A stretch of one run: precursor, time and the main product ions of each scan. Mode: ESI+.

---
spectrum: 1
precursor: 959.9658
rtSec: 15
MZ: [959.969, 957.998, 826.959, 772.704, 681.847, 651.093, 570.880, 501.833, 473.928, 391.970, 388.455, 342.873, 323.932, 254.975, 218.015, 191.083, 185.962, 95.012]
int: [100, 11, 13, 8, 8, 8, 9, 11, 7, 9, 8, 8, 9, 9, 9, 8, 13, 9]

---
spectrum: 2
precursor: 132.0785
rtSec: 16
MZ: [132.079, 115.051, 114.068, 90.057, 87.080, 87.057]
int: [63, 4, 5, 100, 7, 15]

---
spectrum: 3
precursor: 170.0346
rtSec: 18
MZ: [170.032, 162.996, 155.039, 154.123, 152.021, 147.001, 146.032, 137.041, 135.065, 134.058, 128.019, 124.076, 119.033, 105.003, 101.022, 96.073, 84.965, 79.059]
int: [27, 17, 18, 46, 39, 21, 42, 100, 20, 44, 32, 26, 32, 71, 19, 22, 24, 25]

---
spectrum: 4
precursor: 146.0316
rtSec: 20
MZ: [130.052, 84.083, 84.046]
int: [16, 20, 100]

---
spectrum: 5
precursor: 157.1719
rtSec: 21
MZ: [157.171, 140.146, 139.970, 128.019, 123.016, 115.014, 114.974, 110.075, 105.005, 100.021, 95.054, 93.046, 86.103, 85.078, 84.083, 83.091, 83.052, 82.056]
int: [73, 100, 12, 15, 29, 14, 10, 48, 14, 13, 12, 31, 13, 40, 9, 12, 25, 10]

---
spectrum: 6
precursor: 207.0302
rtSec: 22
MZ: [202.027, 200.006, 197.037, 186.969, 185.015, 184.013, 181.998, 175.995, 174.988, 173.000, 166.004, 156.974, 148.964, 136.960, 120.032, 118.033, 105.049, 102.047]
int: [14, 18, 16, 8, 12, 100, 59, 9, 27, 8, 16, 17, 10, 8, 9, 9, 13, 9]

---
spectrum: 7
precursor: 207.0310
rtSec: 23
MZ: [207.027, 186.997, 185.015, 184.013, 181.999, 175.996, 174.988, 166.004, 156.972, 147.077, 135.037, 119.021, 118.044, 114.974, 106.995, 88.025, 87.034, 80.046]
int: [17, 12, 17, 100, 18, 10, 34, 10, 10, 10, 11, 11, 16, 12, 12, 10, 13, 11]

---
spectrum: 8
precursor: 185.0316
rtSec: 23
MZ: [182.000, 174.982, 163.990, 156.979, 149.997, 132.021, 128.025, 120.057, 118.966, 118.037, 116.974, 115.054, 113.969, 98.987, 96.989, 88.028, 87.057, 81.071]
int: [100, 46, 48, 40, 27, 27, 21, 45, 34, 23, 22, 21, 23, 30, 26, 40, 21, 20]

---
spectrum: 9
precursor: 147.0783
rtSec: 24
MZ: [130.090, 130.052, 112.115, 105.006, 85.050, 84.083, 84.046]
int: [4, 21, 4, 5, 6, 44, 100]

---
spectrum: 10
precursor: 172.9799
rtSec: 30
MZ: [155.083, 154.955, 146.970, 142.969, 137.955, 136.949, 128.951, 126.068, 122.989, 120.982, 118.943, 114.971, 113.962, 104.999, 103.958, 91.958, 84.962, 74.954]
int: [8, 9, 18, 9, 9, 14, 8, 11, 8, 10, 31, 32, 14, 8, 10, 9, 100, 21]

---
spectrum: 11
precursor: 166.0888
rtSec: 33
MZ: [150.055, 130.051, 125.998, 123.017, 122.068, 121.088, 120.991, 120.083, 119.845, 119.075, 118.947, 105.047, 104.062, 103.057, 91.955, 84.962, 74.951]
int: [5, 5, 6, 4, 5, 14, 5, 100, 6, 4, 5, 5, 13, 20, 6, 39, 6]

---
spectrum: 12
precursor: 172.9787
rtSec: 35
MZ: [156.943, 155.122, 154.963, 144.000, 136.956, 128.952, 120.982, 118.927, 118.038, 113.970, 110.973, 107.951, 105.004, 102.970, 102.952, 91.059, 86.994, 84.961]
int: [12, 11, 19, 10, 12, 31, 13, 10, 20, 12, 12, 9, 26, 17, 10, 12, 13, 100]

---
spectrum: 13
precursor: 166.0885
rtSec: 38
MZ: [138.992, 121.086, 120.083, 105.045, 103.055, 102.971, 93.070, 91.056, 84.962]
int: [5, 12, 100, 6, 39, 11, 7, 9, 16]

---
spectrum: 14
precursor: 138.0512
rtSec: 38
MZ: [138.049, 129.987, 120.040, 119.034, 111.031, 110.037, 97.013, 95.058, 94.041, 93.023, 92.019, 83.042, 77.015]
int: [33, 5, 8, 20, 6, 100, 6, 8, 20, 5, 7, 4, 9]

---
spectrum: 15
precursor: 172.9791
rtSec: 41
MZ: [136.958, 135.944, 134.013, 132.002, 123.017, 122.035, 117.936, 113.964, 106.991, 105.004, 102.972, 96.989, 90.949, 89.947, 87.046, 86.951, 84.961, 82.067]
int: [7, 8, 9, 8, 16, 11, 7, 8, 8, 6, 7, 7, 8, 8, 8, 6, 100, 10]

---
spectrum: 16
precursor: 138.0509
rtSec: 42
MZ: [129.052, 120.038, 119.037, 111.040, 110.037, 95.046, 95.033, 94.042, 82.042]
int: [9, 7, 100, 14, 67, 10, 9, 57, 21]

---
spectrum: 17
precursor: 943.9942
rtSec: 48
MZ: [943.993, 910.558, 811.695, 740.757, 676.705, 642.816, 630.861, 548.801, 489.899, 485.796, 444.853, 418.925, 411.995, 402.844, 370.357, 249.865, 176.001, 152.058]
int: [100, 13, 12, 21, 14, 13, 9, 9, 17, 15, 9, 12, 11, 13, 12, 20, 14, 18]

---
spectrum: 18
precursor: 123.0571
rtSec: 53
MZ: [123.057, 106.023, 96.046, 80.051, 79.039]
int: [100, 4, 28, 49, 5]

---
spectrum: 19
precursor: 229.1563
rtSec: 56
MZ: [229.158, 163.942, 162.832, 157.000, 153.956, 151.961, 142.093, 136.952, 127.092, 119.947, 118.945, 117.073, 114.974, 114.098, 113.963, 98.069, 96.084, 85.028]
int: [100, 16, 10, 15, 10, 11, 37, 32, 9, 17, 27, 9, 10, 9, 15, 20, 17, 11]

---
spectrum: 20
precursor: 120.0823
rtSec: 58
MZ: [120.084, 110.939, 105.047, 103.057, 102.090, 96.963, 91.954, 91.056, 88.022]
int: [50, 5, 37, 100, 6, 7, 6, 16, 6]

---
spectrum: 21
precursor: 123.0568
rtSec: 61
MZ: [123.057, 96.046, 80.050, 78.038]
int: [100, 42, 65, 10]

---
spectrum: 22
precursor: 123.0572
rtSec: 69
MZ: [123.057, 96.046, 95.049, 80.052, 78.033]
int: [100, 22, 4, 41, 9]

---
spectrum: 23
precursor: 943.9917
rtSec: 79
MZ: [943.990, 865.126, 786.715, 695.795, 689.575, 681.821, 479.936, 420.737, 375.795, 342.915, 338.963, 329.912, 210.949, 177.067, 155.001, 123.055, 100.101, 83.086]
int: [100, 12, 9, 5, 5, 6, 5, 6, 5, 9, 9, 9, 7, 5, 8, 7, 5, 9]

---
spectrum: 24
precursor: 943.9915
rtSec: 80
MZ: [943.998, 921.657, 915.599, 838.918, 740.937, 677.593, 617.906, 589.980, 579.855, 566.836, 514.870, 446.813, 441.869, 402.871, 356.852, 326.870, 290.091, 83.051]
int: [100, 5, 11, 6, 12, 10, 9, 9, 10, 12, 9, 6, 10, 7, 10, 14, 8, 7]

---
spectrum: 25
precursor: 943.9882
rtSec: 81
MZ: [943.995, 888.578, 841.073, 825.759, 824.833, 782.608, 680.069, 599.795, 585.135, 565.965, 562.901, 557.301, 511.753, 481.371, 471.693, 448.858, 265.004, 81.069]
int: [100, 6, 9, 13, 9, 7, 10, 6, 7, 19, 14, 10, 20, 11, 8, 13, 16, 13]

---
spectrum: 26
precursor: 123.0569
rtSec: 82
MZ: [123.058, 105.003, 96.045, 80.052, 78.036]
int: [100, 4, 30, 93, 24]

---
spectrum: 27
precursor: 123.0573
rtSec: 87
MZ: [123.057, 97.013, 96.044, 80.050, 79.058, 79.043, 78.030]
int: [100, 5, 41, 61, 4, 6, 5]

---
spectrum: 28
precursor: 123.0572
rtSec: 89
MZ: [123.058, 96.049, 80.993, 80.052]
int: [100, 31, 4, 72]

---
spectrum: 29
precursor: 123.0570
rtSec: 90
MZ: [123.057, 96.046, 80.052, 78.035]
int: [100, 17, 34, 16]

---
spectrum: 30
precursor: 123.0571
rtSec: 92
MZ: [123.059, 105.044, 96.046, 94.062, 88.996, 80.052, 78.036]
int: [100, 4, 6, 12, 10, 84, 8]

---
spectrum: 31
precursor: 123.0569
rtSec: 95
MZ: [123.058, 96.046, 95.034, 80.051, 78.034]
int: [100, 20, 8, 63, 8]

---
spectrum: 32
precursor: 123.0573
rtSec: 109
MZ: [123.057, 96.045, 80.051, 78.033]
int: [100, 17, 63, 4]

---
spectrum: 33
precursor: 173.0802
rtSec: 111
MZ: [154.995, 154.941, 143.992, 131.974, 131.953, 126.972, 122.988, 120.980, 107.954, 102.972, 101.049, 98.978, 90.947, 88.013, 84.962]
int: [14, 9, 12, 7, 5, 5, 15, 16, 13, 14, 10, 6, 10, 10, 100]

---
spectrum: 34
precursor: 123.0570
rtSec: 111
MZ: [123.056, 97.050, 96.046, 80.051, 78.036]
int: [100, 8, 41, 75, 9]

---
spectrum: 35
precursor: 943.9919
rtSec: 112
MZ: [943.989, 924.163, 791.717, 737.759, 632.639, 625.768, 604.043, 586.849, 583.769, 564.930, 545.970, 451.924, 395.960, 386.996, 225.085]
int: [100, 8, 3, 6, 6, 4, 6, 5, 4, 4, 7, 5, 10, 10, 8]

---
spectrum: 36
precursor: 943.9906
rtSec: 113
MZ: [943.991, 899.554, 790.982, 772.503, 720.159, 686.725, 682.403, 584.759, 571.748, 559.977, 501.109, 458.774, 451.907, 451.809, 418.982, 85.029]
int: [100, 5, 8, 14, 7, 7, 8, 5, 10, 6, 9, 5, 16, 10, 7, 10]

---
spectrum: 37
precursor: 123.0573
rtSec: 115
MZ: [123.056, 96.046, 95.054, 80.052, 78.038]
int: [100, 11, 5, 51, 10]

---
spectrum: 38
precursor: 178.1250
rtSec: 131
MZ: [178.124, 119.050, 116.065, 91.056]
int: [17, 24, 5, 100]

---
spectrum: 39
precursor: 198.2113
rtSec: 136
MZ: [198.210, 166.164, 151.080, 141.147, 140.146, 139.078, 139.042, 135.947, 128.054, 126.130, 123.121, 120.037, 107.995, 98.095, 91.057, 84.086, 83.089, 81.034]
int: [5, 7, 5, 9, 100, 6, 6, 5, 5, 11, 5, 7, 5, 13, 9, 12, 12, 7]

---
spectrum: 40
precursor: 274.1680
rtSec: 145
MZ: [239.131, 227.133, 223.092, 197.133, 177.095, 171.101, 167.113, 161.131, 157.001, 155.090, 134.104, 129.068, 123.085, 122.105, 107.088, 105.069, 81.071, 79.056]
int: [68, 47, 44, 42, 60, 36, 44, 39, 43, 42, 47, 37, 81, 47, 45, 100, 60, 64]

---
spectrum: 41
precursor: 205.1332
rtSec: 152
MZ: [205.131, 178.127, 177.949, 174.129, 171.113, 149.104, 147.087, 129.069, 128.070, 126.973, 122.073, 116.982, 109.055, 107.062, 106.078, 105.070, 95.053, 95.016]
int: [100, 11, 13, 27, 10, 14, 10, 12, 16, 11, 11, 11, 10, 10, 10, 22, 13, 9]

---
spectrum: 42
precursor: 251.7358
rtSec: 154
MZ: [235.169, 216.913, 209.153, 205.121, 193.118, 165.088, 159.124, 151.100, 150.103, 143.088, 139.077, 134.074, 127.073, 123.036, 107.051, 91.057, 85.050, 79.058]
int: [100, 19, 92, 20, 17, 15, 18, 15, 15, 15, 33, 45, 80, 17, 15, 16, 18, 68]

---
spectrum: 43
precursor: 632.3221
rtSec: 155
MZ: [185.075, 184.075, 125.001, 104.109, 86.098]
int: [5, 100, 20, 28, 40]

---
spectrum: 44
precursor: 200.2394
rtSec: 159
MZ: [200.237, 160.063, 156.142, 141.092, 139.109, 136.088, 123.094, 114.970, 105.044, 97.103, 91.058, 90.937, 85.030, 82.067, 81.068, 79.057, 75.936]
int: [100, 7, 11, 10, 9, 11, 13, 12, 11, 10, 12, 13, 7, 12, 17, 25, 11]

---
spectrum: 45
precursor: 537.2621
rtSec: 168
MZ: [184.077, 135.082, 124.061, 123.082, 123.057, 120.092, 119.088, 117.068, 107.088, 105.071, 104.110, 91.056, 86.097, 80.052, 79.056]
int: [16, 10, 9, 4, 100, 9, 53, 5, 18, 10, 4, 8, 7, 11, 5]

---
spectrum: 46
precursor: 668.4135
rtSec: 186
MZ: [185.078, 184.075, 125.002, 86.098]
int: [6, 100, 27, 28]

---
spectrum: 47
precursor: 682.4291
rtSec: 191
MZ: [185.078, 184.075, 125.002, 86.098]
int: [7, 100, 24, 27]

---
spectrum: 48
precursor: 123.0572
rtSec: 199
MZ: [123.058, 106.027, 96.049, 81.073, 81.056, 80.049, 78.036]
int: [100, 8, 23, 5, 9, 19, 12]

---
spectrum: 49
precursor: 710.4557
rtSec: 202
MZ: [185.079, 184.075, 125.001, 86.098]
int: [7, 100, 22, 29]

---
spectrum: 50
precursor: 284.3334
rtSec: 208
MZ: [284.331, 266.305, 207.047, 163.115, 107.087, 105.044, 97.092, 90.049, 86.097, 83.089, 83.047, 79.057]
int: [100, 13, 5, 8, 9, 8, 6, 9, 9, 10, 10, 14]

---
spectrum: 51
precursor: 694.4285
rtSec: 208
MZ: [503.372, 185.079, 184.075, 125.002, 86.098, 81.035]
int: [7, 8, 100, 27, 32, 14]

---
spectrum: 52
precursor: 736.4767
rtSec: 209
MZ: [185.078, 184.075, 125.001, 86.098]
int: [6, 100, 21, 23]

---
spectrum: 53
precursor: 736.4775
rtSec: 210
MZ: [185.077, 184.075, 125.002, 86.099]
int: [7, 100, 20, 26]

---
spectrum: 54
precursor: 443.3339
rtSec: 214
MZ: [443.334, 369.079, 240.104, 225.119, 200.016, 195.115, 184.074, 183.008, 167.084, 149.012, 144.107, 133.103, 124.999, 98.988, 86.098, 85.030, 82.075, 75.047]
int: [100, 3, 2, 2, 2, 2, 11, 2, 3, 2, 2, 5, 3, 4, 9, 5, 2, 2]

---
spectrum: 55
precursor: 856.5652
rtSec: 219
MZ: [185.078, 184.075, 125.002, 86.098]
int: [7, 100, 12, 17]

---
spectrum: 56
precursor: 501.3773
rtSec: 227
MZ: [501.377, 223.999, 220.994, 213.117, 184.080, 183.088, 156.045, 125.003, 121.104, 116.997, 109.103, 98.984, 93.072, 91.055, 89.060, 86.098, 85.030, 84.086]
int: [100, 4, 6, 5, 8, 4, 5, 7, 7, 6, 8, 6, 11, 9, 4, 6, 7, 5]

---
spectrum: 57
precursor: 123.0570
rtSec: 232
MZ: [123.056, 105.075, 105.045, 80.051, 79.044, 78.033]
int: [100, 12, 10, 36, 7, 9]

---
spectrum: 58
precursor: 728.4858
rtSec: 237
MZ: [728.485, 185.078, 184.075, 125.002, 86.098]
int: [5, 4, 100, 19, 23]

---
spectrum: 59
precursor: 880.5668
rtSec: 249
MZ: [185.079, 184.075, 125.002, 86.098]
int: [6, 100, 12, 19]

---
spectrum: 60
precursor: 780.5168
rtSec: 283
MZ: [185.078, 184.075, 125.001, 91.056, 86.098]
int: [6, 100, 16, 5, 22]

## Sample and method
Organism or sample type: Mus musculus
Instrument: maXis
Preparation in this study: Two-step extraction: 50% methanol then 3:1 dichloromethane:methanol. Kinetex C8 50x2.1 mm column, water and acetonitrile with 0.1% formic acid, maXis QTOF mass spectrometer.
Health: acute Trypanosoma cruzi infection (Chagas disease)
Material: heart tissue
Data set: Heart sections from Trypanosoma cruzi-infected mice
